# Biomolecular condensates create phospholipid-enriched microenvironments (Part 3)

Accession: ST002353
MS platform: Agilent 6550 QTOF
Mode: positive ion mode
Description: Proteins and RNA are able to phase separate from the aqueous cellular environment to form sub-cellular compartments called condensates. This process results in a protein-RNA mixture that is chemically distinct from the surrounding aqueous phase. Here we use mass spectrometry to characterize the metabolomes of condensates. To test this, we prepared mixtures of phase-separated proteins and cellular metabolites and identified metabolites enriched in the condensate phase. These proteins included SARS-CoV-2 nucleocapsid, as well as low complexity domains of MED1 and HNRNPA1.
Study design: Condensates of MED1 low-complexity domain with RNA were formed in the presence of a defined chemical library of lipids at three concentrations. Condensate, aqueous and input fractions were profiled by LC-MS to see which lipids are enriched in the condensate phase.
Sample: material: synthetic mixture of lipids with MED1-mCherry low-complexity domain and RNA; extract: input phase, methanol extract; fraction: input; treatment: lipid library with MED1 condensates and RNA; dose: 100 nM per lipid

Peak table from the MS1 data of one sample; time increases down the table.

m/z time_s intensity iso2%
329.271 69 2.2e4 -
265.252 69 2.1e4 -
183.102 69 2.1e4 -
286.239 69 2.1e4 -
239.200 69 2.0e4 -
267.124 69 2.0e4 -
289.250 69 1.9e4 -
338.234 69 1.8e4 -
225.184 69 1.8e4 -
273.175 69 1.8e4 -
313.145 69 1.8e4 -
327.078 69 1.7e4 -
220.144 69 1.7e4 -
137.096 69 1.7e4 -
526.432 69 1.7e4 -
200.129 69 1.6e4 -
298.278 69 1.5e4 -
353.340 69 1.5e4 -
123.044 69 1.5e4 -
275.257 69 1.5e4 -
256.195 69 1.5e4 -
367.320 69 1.5e4 -
583.414 69 1.4e4 -
309.241 69 1.3e4 -
285.242 70 3.9e4 -
299.258 70 3.6e4 -
368.255 70 3.6e4 -
239.158 70 3.5e4 -
149.060 70 3.5e4 -
327.289 70 3.1e4 -
271.227 70 2.9e4 -
317.056 70 2.9e4 -
341.305 70 2.9e4 -
257.211 70 2.8e4 -
229.144 70 2.6e4 -
301.239 70 2.5e4 -
230.175 70 2.4e4 -
256.263 70 2.3e4 -
163.075 70 2.3e4 -
267.229 70 2.3e4 -
267.160 70 2.1e4 -
369.336 70 2.0e4 -
253.180 70 2.0e4 -
328.287 70 2.0e4 -
244.191 70 1.9e4 -
275.164 70 1.9e4 -
216.159 70 1.8e4 -
261.242 70 1.8e4 -
232.155 70 1.8e4 -
181.050 70 1.6e4 -
473.265 70 1.6e4 -
229.179 70 1.6e4 -
219.102 70 1.6e4 -
250.183 70 1.6e4 -
288.219 70 1.6e4 -
185.117 70 1.5e4 -
211.169 70 1.5e4 -
202.144 70 1.5e4 -
228.232 70 1.5e4 -
318.227 70 1.5e4 -
172.097 70 1.5e4 -
242.181 70 1.4e4 -
255.125 70 1.4e4 -
167.107 71 2.4e4 -
259.157 71 2.1e4 -
343.287 71 2.0e4 -
95.085 71 2.0e4 -
197.154 71 1.8e4 -
287.187 71 1.8e4 -
584.473 71 1.7e4 -
191.106 71 1.6e4 -
518.340 72 4.0e4 -
431.235 72 3.5e4 -
570.455 72 1.5e4 -
617.371 73 2.1e4 -
406.234 75 2.9e4 -
381.986 75 2.7e4 -
901.346 77 3.9e4 -
853.378 77 2.4e4 -
31.497 79 2.4e4 -
31.616 79 1.9e4 -
31.437 79 1.7e4 -
30.553 79 1.5e4 -
30.612 79 1.4e4 -
31.676 79 1.3e4 -
1336.575 79 1.2e4 -
902.897 80 3.2e4 -
31.557 80 2.5e4 -
623.386 80 1.9e4 -
1342.925 80 1.3e4 -
695.444 80 1.2e4 -
548.503 80 7.6e3 -
708.511 80 6.9e3 -
518.369 81 4.0e4 -
647.459 81 2.6e4 -
586.439 81 1.3e4 -
547.459 81 9.5e3 -
607.391 81 8.3e3 -
907.349 81 7.6e3 -
487.332 82 2.8e4 -
222.149 82 6.8e3 -
409.281 84 3.9e4 -
767.506 85 3.9e4 -
703.707 85 3.6e4 -
407.301 86 2.8e4 -
242.175 87 4.1e4 -
771.645 87 3.5e4 -
668.349 87 3.4e4 -
181.158 87 3.4e4 -
163.147 88 4.2e4 -
408.307 88 3.7e4 -
673.660 89 3.7e4 -
224.164 89 3.2e4 -
312.324 90 3.5e4 -
326.305 91 3.3e4 -
348.289 91 2.9e4 -
404.207 91 2.0e4 -
366.301 92 3.6e4 -
319.298 92 3.3e4 -
333.299 92 2.5e4 -
274.165 92 1.8e4 -
410.372 92 1.6e4 -
927.426 92 1.5e4 -
422.383 93 3.7e4 -
354.228 93 3.1e4 -
249.184 93 2.7e4 -
267.210 93 2.7e4 -
414.321 93 2.4e4 -
298.274 93 2.4e4 -
225.194 93 2.2e4 -
400.305 93 1.6e4 -
306.278 93 1.3e4 -
278.248 94 4.1e4 -
508.457 94 3.3e4 -
268.226 94 1.8e4 -
317.210 94 1.8e4 -
527.283 94 1.5e4 -
302.202 94 1.3e4 -
324.324 94 1.1e4 -
290.160 95 2.3e4 -
280.262 95 2.1e4 -
480.426 95 2.0e4 -
239.209 95 2.0e4 -
363.310 95 2.0e4 -
595.422 95 1.5e4 -
450.270 95 1.3e4 -
340.286 95 1.2e4 -
191.178 95 1.2e4 -
444.334 96 2.9e4 -
223.205 96 2.8e4 -
255.205 96 2.2e4 -
122.096 96 1.7e4 -
330.032 96 1.5e4 -
930.191 96 1.4e4 -
433.244 96 1.3e4 -
336.205 96 1.3e4 -
276.231 96 1.0e4 -
277.246 96 1.0e4 -
249.221 96 9.6e3 -
95.085 97 3.2e4 -
175.147 97 3.1e4 -
109.100 97 2.4e4 -
513.267 97 2.3e4 -
491.286 97 1.9e4 -
382.295 97 1.7e4 -
212.169 97 1.6e4 -
197.153 97 1.5e4 -
89.070 97 1.5e4 -
322.276 97 1.4e4 -
291.263 97 1.4e4 -
171.138 97 1.4e4 -
181.122 97 1.4e4 -
342.301 97 1.3e4 -
243.207 97 1.3e4 -
121.100 97 1.3e4 -
141.091 97 1.2e4 -
123.116 97 1.2e4 -
257.176 97 1.2e4 -
133.101 97 1.1e4 -
222.148 97 1.0e4 -
179.106 97 1.0e4 -
235.169 97 1.0e4 -
135.116 97 9.7e3 -
254.142 97 9.2e3 -
341.304 97 9.1e3 -
272.222 98 3.2e4 -
233.139 98 2.7e4 -
322.223 98 2.7e4 -
250.178 98 2.6e4 -
123.080 98 2.5e4 -
295.185 98 2.0e4 -
239.162 98 2.0e4 -
241.181 98 1.9e4 -
213.184 98 1.8e4 -
237.184 98 1.7e4 -
332.185 98 1.6e4 -
183.101 98 1.6e4 -
211.133 98 1.6e4 -
169.086 98 1.6e4 -
197.117 98 1.5e4 -
311.257 98 1.5e4 -
236.164 98 1.5e4 -
370.259 98 1.5e4 -
199.168 98 1.4e4 -
323.186 98 1.4e4 -
428.383 98 1.3e4 -
223.168 98 1.3e4 -
325.275 98 1.3e4 -
299.220 98 1.3e4 -
307.298 98 1.2e4 -
269.139 98 1.2e4 -
149.059 98 1.2e4 -
284.223 98 1.2e4 -
137.095 98 1.2e4 -
167.106 98 1.2e4 -
238.218 98 1.2e4 -
238.179 98 1.2e4 -
227.129 98 1.1e4 -
243.159 98 1.1e4 -
285.241 98 1.1e4 -
230.175 98 1.1e4 -
210.185 98 1.1e4 -
246.170 98 1.0e4 -
298.201 98 9.9e3 -
199.134 98 9.8e3 -
333.204 98 9.4e3 -
253.180 98 9.3e3 -
193.124 98 9.3e3 -
269.176 98 9.0e3 -
335.221 98 9.0e3 -
241.144 98 8.9e3 -
367.311 98 8.4e3 -
281.210 98 8.0e3 -
260.165 99 4.2e4 -
381.986 99 4.1e4 -
464.358 99 3.7e4 -
608.474 99 2.8e4 -
317.056 99 2.6e4 -
343.188 99 2.5e4 -
410.347 99 2.4e4 -
384.310 99 2.3e4 -
629.152 99 2.0e4 -
426.306 99 1.7e4 -
432.241 99 1.6e4 -
484.349 99 1.6e4 -
97.064 99 1.6e4 -
285.208 99 1.5e4 -
292.224 99 1.5e4 -
383.983 99 1.4e4 -
236.128 99 1.4e4 -
271.193 99 1.4e4 -
213.149 99 1.4e4 -
354.285 99 1.4e4 -
267.160 99 1.3e4 -
286.243 99 1.3e4 -
196.169 99 1.3e4 -
388.340 99 1.2e4 -
342.226 99 1.2e4 -
392.314 99 1.2e4 -
341.269 99 1.2e4 -
416.218 99 1.1e4 -
280.190 99 1.1e4 -
153.090 99 1.1e4 -
327.255 99 1.1e4 -
314.270 99 1.1e4 -
111.080 99 1.1e4 -
529.433 99 1.0e4 -
165.054 99 1.0e4 -
346.268 99 1.0e4 -
264.195 99 1.0e4 -
239.126 99 9.8e3 -
341.195 99 9.7e3 -
253.143 99 9.5e3 -
721.506 99 9.5e3 -
207.137 99 9.4e3 -
312.255 99 9.3e3 -
270.208 99 9.2e3 -
277.214 99 9.2e3 -
645.124 99 9.1e3 -
265.181 99 8.8e3 -
139.111 99 8.5e3 -
275.165 99 8.5e3 -
283.060 100 3.1e4 -
773.587 100 1.9e4 -
256.191 100 1.4e4 -
436.255 100 1.3e4 -
346.010 100 1.3e4 -
259.156 100 1.0e4 -
273.170 101 3.5e4 -
437.373 101 3.5e4 -
258.206 101 3.5e4 -
149.008 101 2.7e4 -
111.044 101 2.1e4 -
309.209 101 1.9e4 -
155.106 101 9.6e3 -
172.096 102 3.4e4 -
201.112 102 2.8e4 -
240.195 103 2.5e4 -
558.422 104 3.7e4 -
329.243 104 3.4e4 -
396.394 104 1.8e4 -
500.379 105 4.2e4 -
177.087 105 2.6e4 -
902.394 105 2.4e4 -
281.247 105 2.4e4 -
311.308 105 1.7e4 -
672.523 105 1.6e4 -
887.375 105 1.5e4 -
384.297 107 3.8e4 -
241.185 107 1.9e4 -
722.506 108 3.9e4 -
251.186 108 3.2e4 -
317.210 109 1.3e4 -
150.988 110 2.9e4 -
301.210 110 1.7e4 -
573.180 111 4.0e4 -
788.609 111 3.9e4 -
590.206 111 3.7e4 -
448.363 111 1.2e4 -
314.096 112 1.6e4 -
143.081 113 1.4e4 -
721.093 113 1.3e4 -
688.521 114 1.7e4 -
264.145 114 1.6e4 -
249.109 114 1.1e4 -
319.226 114 1.1e4 -
89.034 115 2.8e4 -
329.095 115 2.7e4 -
285.242 115 2.3e4 -
272.188 115 1.6e4 -
169.086 115 1.6e4 -
492.389 115 1.5e4 -
224.128 115 1.1e4 -
282.279 115 1.0e4 -
287.194 116 3.5e4 -
297.242 116 2.8e4 -
255.159 116 2.8e4 -
421.333 116 1.5e4 -
123.080 116 1.5e4 -
197.153 116 1.2e4 -
308.117 116 1.1e4 -
149.022 117 4.0e4 -
227.198 117 3.5e4 -
255.231 117 3.3e4 -
629.152 117 1.7e4 -
370.223 117 1.6e4 -
161.095 117 1.6e4 -
268.067 117 1.5e4 -
199.133 117 1.5e4 -
199.169 117 1.5e4 -
239.199 117 1.4e4 -
232.118 117 1.4e4 -
259.157 117 1.4e4 -
279.230 117 1.3e4 -
209.187 117 1.2e4 -
338.233 117 1.2e4 -
433.243 117 1.2e4 -
232.155 117 1.1e4 -
363.361 117 1.1e4 -
295.262 117 1.1e4 -
252.240 117 1.1e4 -
242.179 117 1.1e4 -
195.102 117 1.0e4 -
241.215 118 3.0e4 -
192.086 118 2.9e4 -
173.084 118 2.5e4 -
309.217 118 2.4e4 -
195.136 118 2.3e4 -
237.221 118 2.3e4 -
279.160 118 2.2e4 -
239.157 118 2.1e4 -
213.184 118 2.0e4 -
263.233 118 1.9e4 -
313.159 118 1.8e4 -
371.075 118 1.8e4 -
278.181 118 1.7e4 -
267.159 118 1.6e4 -
211.132 118 1.5e4 -
277.249 118 1.5e4 -
109.100 118 1.4e4 -
111.044 118 1.4e4 -
155.071 118 1.2e4 -
249.221 118 1.2e4 -
219.103 118 1.2e4 -
121.051 118 1.2e4 -
357.295 118 1.2e4 -
181.048 118 1.1e4 -
327.078 118 1.1e4 -
288.208 118 1.1e4 -
307.079 118 1.1e4 -
235.169 118 1.0e4 -
270.170 118 9.5e3 -
269.247 119 3.3e4 -
353.233 119 3.2e4 -
313.273 119 3.0e4 -
391.284 119 2.8e4 -
299.258 119 2.7e4 -
283.226 119 2.6e4 -
297.278 119 2.5e4 -
283.263 119 2.5e4 -
